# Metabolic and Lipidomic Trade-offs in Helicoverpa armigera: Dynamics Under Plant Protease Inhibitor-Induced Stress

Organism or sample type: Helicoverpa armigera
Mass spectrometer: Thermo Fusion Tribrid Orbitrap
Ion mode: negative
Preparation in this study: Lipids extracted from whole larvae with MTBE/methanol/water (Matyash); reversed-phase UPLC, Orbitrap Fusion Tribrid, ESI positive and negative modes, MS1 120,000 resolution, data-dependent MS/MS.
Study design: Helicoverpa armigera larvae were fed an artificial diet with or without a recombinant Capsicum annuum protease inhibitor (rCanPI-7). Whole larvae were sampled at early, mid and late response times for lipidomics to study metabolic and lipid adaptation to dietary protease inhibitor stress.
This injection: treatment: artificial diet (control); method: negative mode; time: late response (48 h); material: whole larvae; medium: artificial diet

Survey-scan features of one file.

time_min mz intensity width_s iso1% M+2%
7.00 474.286 1.1e4 43 - -
7.00 353.270 1.1e4 25 - -
7.00 435.348 1.0e4 9 - -
7.00 515.351 9.7e3 20 - -
7.00 417.337 9.6e3 25 - -
7.00 479.374 9.5e3 21 - -
7.03 875.532 4.9e4 12 60 22
7.03 508.341 3.5e4 14 25 -
7.03 459.348 2.2e4 14 30 -
7.03 527.338 1.5e4 36 36 -
7.03 911.509 1.0e4 11 - -
7.06 383.316 1.4e4 12 - -
7.06 594.854 9.5e3 141 - -
7.09 636.406 4.0e4 7 52 -
7.09 873.516 2.5e4 14 48 -
7.09 620.411 1.7e4 5 - -
7.12 309.171 4.6e4 63 - -
7.12 521.914 3.9e4 146 - -
7.12 377.273 3.4e4 36 - -
7.12 596.393 3.1e4 14 40 -
7.12 943.472 2.1e4 36 54 -
7.12 481.332 2.0e4 21 43 -
7.12 339.200 1.9e4 37 - -
7.12 905.542 1.9e4 11 77 -
7.12 533.234 1.2e4 16 - -
7.12 895.513 1.2e4 11 - -
7.15 563.505 9.3e4 9 40 -
7.15 536.372 5.8e4 11 29 -
7.15 265.148 5.3e4 18 15 -
7.15 459.128 5.2e4 14 22 46
7.15 397.169 5.1e4 21 - -
7.15 860.566 4.4e4 12 43 -
7.15 468.182 4.1e4 12 28 -
7.15 349.236 4.1e4 23 26 -
7.15 473.282 3.7e4 41 - -
7.15 456.129 3.5e4 14 - -
7.15 325.184 3.3e4 16 - -
7.15 453.130 3.1e4 12 18 58
7.15 311.169 3.1e4 12 - -
7.15 457.127 3.1e4 14 - -
7.15 299.919 2.8e4 12 - -
7.15 859.536 2.7e4 11 64 -
7.15 236.105 2.6e4 50 - -
7.15 407.177 2.4e4 20 - -
7.15 329.152 2.3e4 14 - -
7.15 505.336 2.1e4 11 28 -
7.15 651.375 1.8e4 12 44 -
7.15 467.320 1.7e4 11 - -
7.15 536.170 1.5e4 14 - -
7.15 585.486 1.4e4 14 - -
7.15 485.210 1.3e4 25 - -
7.15 420.250 1.2e4 290 - -
7.15 583.458 1.1e4 18 - -
7.15 416.143 1.1e4 11 - -
7.15 825.148 9.8e3 32 - -
7.15 310.746 9.4e3 9 - -
7.18 646.427 6.2e4 12 50 -
7.18 458.129 2.4e4 14 - -
7.18 410.177 2.1e4 11 - -
7.18 772.514 1.7e4 18 60 -
7.18 449.161 1.6e4 9 - -
7.18 328.168 1.4e4 18 - -
7.18 689.173 1.3e4 25 - -
7.18 695.522 1.2e4 18 - -
7.18 297.153 1.2e4 23 - -
7.18 757.548 1.1e4 18 - -
7.18 417.223 1.0e4 11 - -
7.21 993.595 6.7e4 11 79 -
7.21 983.566 4.1e4 9 52 32
7.21 619.458 3.4e4 41 - -
7.21 379.179 3.3e4 14 20 -
7.21 395.244 3.3e4 9 25 -
7.21 755.532 2.4e4 41 - -
7.21 575.374 2.0e4 11 - -
7.21 553.198 1.6e4 23 - -
7.21 608.151 1.3e4 16 - -
7.21 318.947 1.0e4 34 - -
7.23 819.257 5.2e4 14 39 -
7.23 463.343 3.6e4 16 28 -
7.23 887.244 3.2e4 14 48 -
7.23 537.279 2.1e4 25 - -
7.23 955.232 1.6e4 23 - -
7.23 567.369 1.4e4 12 - -
7.23 1023.219 1.1e4 23 - -
7.23 571.331 1.0e4 7 - -
7.23 564.297 9.5e3 25 - -
7.26 751.270 6.6e4 16 34 -
7.26 837.629 3.6e4 9 48 -
7.26 605.266 1.1e4 28 - -
7.26 420.296 1.0e4 16 - -
7.26 398.172 9.9e3 23 - -
7.29 721.537 2.2e4 18 44 -
7.29 780.521 1.7e4 11 - -
7.29 456.218 1.6e4 18 - -
7.29 535.181 1.4e4 11 - -
7.29 440.223 1.1e4 34 - -
7.32 457.226 8.8e4 14 25 -
7.32 1056.657 7.7e4 14 68 19
7.32 723.595 2.4e4 11 44 -
7.32 473.221 1.3e4 20 - -
7.32 529.182 1.1e4 9 - -
7.32 621.185 1.1e4 20 - -
7.32 533.180 1.0e4 9 - -
7.35 1124.645 2.2e4 12 57 -
7.38 559.307 9.3e4 16 38 9
7.38 763.270 2.3e4 14 38 -
7.38 831.257 1.8e4 20 39 -
7.38 899.244 1.3e4 21 42 -
7.38 341.269 1.0e4 32 - -
7.38 549.278 9.3e3 16 - -
7.41 627.295 4.8e4 14 31 -
7.41 695.282 3.6e4 18 33 -
7.44 310.210 1.8e4 412 - -
7.47 825.107 1.5e4 12 38 -
7.47 642.414 1.1e4 16 - -
7.47 708.827 1.0e4 16 - -
7.50 701.511 1.9e4 14 54 -
7.53 637.432 3.3e4 12 38 -
7.53 734.442 1.7e4 14 45 -
7.56 792.860 2.6e4 18 - -
7.56 451.343 2.2e4 12 28 -
7.56 579.872 9.9e3 14 - -
7.59 714.844 3.8e4 18 - -
7.59 897.490 3.1e4 69 - -
7.59 685.542 3.0e4 11 50 -
7.59 782.831 2.4e4 16 - -
7.59 718.856 2.2e4 18 - -
7.59 1020.660 2.1e4 16 65 -
7.59 537.900 1.9e4 14 - -
7.59 697.538 1.7e4 9 - -
7.59 636.828 1.5e4 21 - -
7.59 605.888 1.5e4 16 - -
7.59 570.837 1.3e4 16 - -
7.59 313.275 1.3e4 21 - -
7.59 434.862 1.2e4 25 - -
7.59 638.824 1.0e4 23 - -
7.59 298.887 1.0e4 18 - -
7.59 360.974 9.4e3 18 - -
7.62 500.852 2.1e4 20 - -
7.62 568.840 1.8e4 18 - -
7.62 977.599 1.6e4 9 - -
7.62 502.849 1.5e4 14 - -
7.62 786.843 1.2e4 18 - -
7.62 549.324 1.1e4 11 - -
7.62 860.847 9.8e3 16 - -
7.62 459.884 9.7e3 16 - -
7.68 723.553 4.2e4 15 46 -
7.68 560.333 1.5e4 19 - -
7.68 673.497 1.4e4 15 48 -
7.68 699.469 1.2e4 12 - -
7.71 683.526 4.0e4 17 44 -
7.71 595.293 2.4e4 21 - -
7.71 781.260 1.7e4 31 - -
7.71 767.295 1.5e4 31 - -
7.71 714.290 1.3e4 31 - -
7.74 619.282 6.9e4 35 38 36
7.74 1077.648 6.6e4 12 74 25
7.74 1145.636 4.9e4 12 56 27
7.74 597.380 3.5e4 21 37 -
7.74 691.282 3.0e4 24 39 -
7.74 645.285 2.7e4 28 29 -
7.74 494.317 2.7e4 24 - -
7.74 577.297 2.7e4 26 - -
7.74 623.294 2.5e4 26 - -
7.74 397.332 1.7e4 15 26 -
7.74 675.302 9.5e3 30 - -
7.74 760.273 9.4e3 37 - -
7.77 493.309 2.6e4 26 36 -
7.77 579.317 1.8e4 42 - -
7.77 646.301 1.8e4 24 - -
7.77 493.371 1.7e4 10 - -
7.80 553.321 8.4e4 22 28 8
7.80 1135.607 1.3e4 22 79 66
7.81 827.257 2.3e4 37 37 -
7.81 759.269 2.3e4 35 - -
7.81 493.303 1.7e4 15 38 -
7.81 895.244 1.7e4 37 - -
7.81 493.377 1.2e4 15 - -
7.84 687.270 6.7e4 37 34 33
7.84 578.313 5.8e4 40 - -
7.84 713.273 1.9e4 33 - -
7.84 495.362 1.6e4 15 - -
7.84 929.579 1.4e4 10 - -
7.84 511.311 1.4e4 24 33 -
7.84 554.294 1.3e4 33 - -
7.84 858.550 1.2e4 37 64 -
7.93 655.422 6.9e4 12 44 11
7.93 703.367 5.5e4 16 49 11
7.93 967.571 5.4e4 12 75 45
7.93 755.257 4.8e4 37 38 35
7.93 826.467 3.8e4 23 45 -
7.93 701.428 3.8e4 11 41 -
7.93 1091.577 2.9e4 14 73 49
7.93 891.232 2.8e4 42 44 -
7.93 840.540 1.7e4 27 55 -
7.93 494.359 1.6e4 32 - -
7.93 748.514 1.5e4 14 57 -
7.93 1173.210 1.4e4 44 - -
7.93 719.511 1.2e4 16 53 -
7.93 981.130 1.1e4 9 - -
7.93 963.231 1.1e4 42 50 -
7.93 603.463 1.0e4 38 - -
7.93 569.478 9.7e3 18 - -
7.96 901.261 8.7e4 42 41 10
7.96 579.361 8.0e4 16 30 33
7.96 836.566 3.9e4 14 54 -
7.96 1034.676 3.5e4 14 52 -
7.96 842.556 3.2e4 21 62 -
7.96 606.380 2.6e4 16 39 -
7.96 711.506 2.2e4 28 45 -
7.96 671.296 2.0e4 14 37 -
7.96 994.591 1.5e4 11 66 -
7.96 543.383 1.4e4 14 - -
7.96 754.504 1.2e4 27 - -
7.96 677.241 1.1e4 33 - -
7.96 622.282 1.1e4 30 - -
7.96 849.248 1.1e4 37 - -
7.99 969.248 5.5e4 42 41 13
7.99 823.245 3.7e4 40 38 41
7.99 1027.207 1.9e4 40 - -
7.99 959.219 1.8e4 44 51 -
7.99 695.526 1.3e4 14 - -
7.99 696.529 9.5e3 11 - -
8.05 605.377 1.2e4 11 - -
8.05 1008.640 1.1e4 38 - -
8.05 729.382 9.9e3 14 - -
8.08 862.582 5.3e4 16 56 15
8.08 563.339 4.4e4 23 37 -
8.08 1037.235 3.3e4 46 51 27
8.08 774.530 2.2e4 16 41 -
8.08 615.405 1.9e4 16 - -
8.08 1163.181 1.2e4 21 - -
8.14 437.306 2.8e4 12 30 -
8.14 595.495 2.8e4 25 43 -
8.14 1105.223 2.0e4 42 - -
8.14 631.328 1.9e4 20 48 -
8.14 699.314 1.4e4 23 - -
8.14 612.385 1.0e4 28 - -
8.17 1095.194 1.3e4 37 51 -
8.17 707.559 1.1e4 11 - -
8.17 893.228 1.1e4 40 - -
8.23 561.266 8.6e4 12 27 30
8.23 898.494 1.5e4 42 - -
8.23 689.488 1.0e4 12 - -
8.23 985.605 9.5e3 7 61 -
8.26 786.843 1.7e4 21 - -
8.26 435.894 9.4e3 44 - -
8.29 514.893 7.0e4 116 - -
8.29 395.278 1.4e4 18 - -
8.29 928.835 1.0e4 20 - -
8.29 767.301 9.8e3 18 - -
8.29 795.426 9.7e3 57 - -
8.29 757.547 9.6e3 65 - -
8.29 805.509 9.5e3 25 - -
8.32 713.521 8.9e4 20 42 8
8.32 737.521 5.5e4 32 48 -
8.32 677.511 4.3e4 12 38 -
8.32 653.391 3.4e4 14 39 -
8.32 619.422 1.8e4 11 - -
8.32 605.888 1.7e4 23 - -
8.32 1033.626 1.6e4 9 51 -
8.32 727.438 1.4e4 50 54 -
8.32 498.915 1.3e4 95 - -
8.32 781.509 1.3e4 18 - -
8.32 609.393 1.2e4 16 - -
8.32 773.531 1.1e4 9 - -
8.32 854.831 1.0e4 18 - -
8.32 987.620 9.5e3 12 76 -
8.35 582.881 5.6e4 107 - -
8.35 328.294 3.1e4 23 - -
8.35 860.847 2.2e4 18 - -
8.35 526.856 1.7e4 102 - -
8.35 850.819 1.5e4 25 - -
8.35 708.827 1.2e4 21 - -
8.35 771.514 1.1e4 12 - -
8.35 527.871 1.0e4 27 - -
8.38 945.488 9.3e4 87 - -
8.38 703.527 6.2e4 16 49 -
8.38 1013.475 4.7e4 78 - -
8.38 650.868 3.7e4 109 - -
8.38 782.831 3.3e4 20 - -
8.38 1081.462 2.9e4 67 - -
8.38 436.877 1.4e4 109 - -
8.38 784.829 1.1e4 16 - -
8.41 598.854 1.2e4 95 103 -
8.41 539.432 1.1e4 53 - -
8.41 911.568 1.0e4 9 - -
8.41 647.860 9.8e3 23 - -
8.44 458.888 1.3e4 70 - -
8.44 603.405 1.0e4 23 - -
8.47 428.187 3.6e4 12 - -
8.47 361.163 3.2e4 12 - -
8.47 659.451 3.0e4 43 39 -
8.47 409.193 1.8e4 13 - -
8.47 553.447 1.4e4 16 - -
8.47 809.423 1.4e4 7 - -
8.47 875.511 1.3e4 18 - -
8.47 390.901 1.2e4 55 - -
8.47 611.490 1.0e4 30 - -
8.50 666.453 7.4e4 9 43 -
8.50 399.184 7.2e4 16 18 -
8.50 629.456 5.0e4 9 63 19
8.50 603.440 4.0e4 9 32 -
8.50 473.283 3.4e4 21 43 -
8.50 807.524 3.4e4 16 45 -
8.50 627.440 3.3e4 12 46 -
8.50 381.195 3.0e4 13 - -
8.50 236.105 2.4e4 32 - -
8.50 377.086 2.0e4 62 - -
8.50 470.198 2.0e4 13 - -
8.50 650.459 1.7e4 7 - -
8.50 402.163 1.6e4 7 - -
8.50 583.458 1.5e4 18 - -
8.50 943.499 1.4e4 14 - -
8.50 329.152 1.4e4 9 - -
8.50 735.506 1.4e4 18 - -
8.50 775.514 1.3e4 7 - -
8.50 610.477 1.2e4 29 - -
8.50 567.536 1.1e4 7 - -
8.53 387.114 7.0e4 23 - -
8.53 946.491 4.6e4 85 37 -
8.53 461.144 4.1e4 11 - -
8.53 458.145 2.6e4 11 - -
8.53 459.143 2.5e4 11 - -
8.53 686.485 2.3e4 18 - -
8.53 455.146 2.3e4 11 - -
8.53 486.818 2.1e4 59 - -
8.53 1082.466 1.9e4 66 - -
8.53 554.805 1.9e4 86 - -
8.53 687.478 1.8e4 18 - -
8.53 460.145 1.8e4 11 - -
8.53 457.144 1.6e4 9 - -
8.53 463.146 1.5e4 9 - -
8.53 487.227 1.3e4 20 - -
8.53 351.252 1.0e4 21 - -
8.53 493.357 1.0e4 7 - -
8.53 328.168 1.0e4 21 - -
8.53 691.189 1.0e4 27 - -
8.53 555.214 9.8e3 18 - -
8.56 446.906 7.2e4 104 - -
8.56 468.897 5.5e4 100 - -
8.56 536.884 4.9e4 102 10 -
8.56 265.148 4.9e4 16 - -
8.56 329.270 2.7e4 20 - -
8.56 1014.479 2.6e4 74 62 -
8.56 1149.450 2.4e4 45 54 36
8.56 311.169 2.3e4 20 - -
8.56 325.184 2.2e4 20 - -
8.56 421.309 2.0e4 20 - -
8.56 564.404 2.0e4 16 - -
8.56 339.200 1.7e4 30 - -
8.56 747.515 1.3e4 29 - -
8.56 458.879 1.1e4 46 - -
8.56 372.304 1.1e4 7 - -
8.56 430.928 1.1e4 114 - -
8.56 390.892 9.8e3 55 - -
8.59 378.918 7.9e4 107 9 -
8.59 447.348 7.2e4 11 31 -
8.59 400.909 3.1e4 98 - -
8.59 332.922 2.0e4 102 - -
8.59 839.413 1.8e4 57 - -
8.59 763.499 1.3e4 21 - -
8.59 322.904 1.1e4 43 - -
8.59 772.515 1.0e4 30 - -
8.62 1000.616 4.2e4 11 64 21
8.62 309.280 3.6e4 13 27 -
8.62 1039.629 2.4e4 11 58 -
8.62 1097.580 2.3e4 13 96 -
8.62 409.205 1.9e4 14 - -
8.62 506.243 1.8e4 14 - -
8.62 1199.871 1.7e4 11 - -
8.62 841.518 1.5e4 27 53 -
8.62 622.793 1.2e4 102 - -
8.62 909.506 1.2e4 29 - -
8.62 977.493 1.1e4 27 - -
8.65 609.474 2.3e4 32 - -
8.65 418.830 2.0e4 89 - -
8.65 1055.614 1.8e4 13 - -
8.65 633.486 1.8e4 18 - -
8.65 983.587 1.5e4 14 - -
8.65 879.503 1.3e4 16 67 -
8.65 1019.563 1.3e4 7 - -
8.65 683.466 1.2e4 30 - -
8.68 685.482 6.0e4 18 - -
8.68 773.530 2.3e4 30 - -
8.68 730.504 1.4e4 18 - -
8.68 603.452 1.4e4 9 - -
8.71 565.448 7.0e4 41 35 -
8.71 712.501 2.0e4 13 - -
8.71 362.941 1.7e4 115 - -
8.71 522.914 1.6e4 105 - -
8.71 907.400 1.5e4 54 - -
8.71 856.506 1.4e4 20 - -
8.71 816.540 9.8e3 23 - -
8.74 754.504 2.4e4 30 37 -
8.74 789.514 1.7e4 16 56 -
8.74 240.929 1.6e4 105 - -
8.74 439.322 1.3e4 14 - -
8.74 597.393 9.7e3 16 - -
8.76 842.555 5.7e4 27 44 -
